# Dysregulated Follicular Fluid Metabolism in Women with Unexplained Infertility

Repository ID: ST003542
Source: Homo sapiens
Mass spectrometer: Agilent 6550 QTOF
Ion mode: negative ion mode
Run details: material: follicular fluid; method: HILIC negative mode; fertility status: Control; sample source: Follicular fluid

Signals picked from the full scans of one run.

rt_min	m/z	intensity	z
2.13	539.424	4.4e4	-
2.13	841.525	2.3e4	-
2.13	868.551	2.1e4	1
2.13	465.350	1.1e4	1
2.13	535.392	9.8e3	-
2.13	421.325	8.0e3	-
2.13	419.310	4.4e3	-
2.13	490.354	3.5e3	-
2.13	882.595	3.2e3	1
2.13	515.365	2.8e3	-
2.13	969.026	2.7e3	-
2.13	991.022	2.7e3	-
2.13	467.292	2.6e3	-
2.13	989.028	2.6e3	-
2.13	975.023	2.6e3	-
2.13	900.485	2.5e3	-
2.13	947.021	2.5e3	-
2.13	993.023	2.5e3	-
2.13	867.535	2.5e3	-
2.13	961.021	2.4e3	-
2.13	929.022	2.4e3	-
2.13	903.512	2.4e3	-
2.13	985.028	2.3e3	-
2.13	814.509	2.3e3	-
2.13	937.024	2.3e3	-
2.13	973.023	2.3e3	-
2.13	977.020	2.2e3	-
2.13	941.022	2.2e3	-
2.13	971.024	2.2e3	-
2.13	831.012	2.2e3	-
2.13	921.018	2.2e3	-
2.13	911.018	2.2e3	-
2.13	983.027	2.2e3	-
2.13	963.022	2.2e3	-
2.13	943.024	2.2e3	-
2.13	893.020	2.1e3	-
2.13	895.018	2.1e3	-
2.13	959.024	2.1e3	-
2.13	987.026	2.1e3	-
2.13	869.016	2.1e3	-
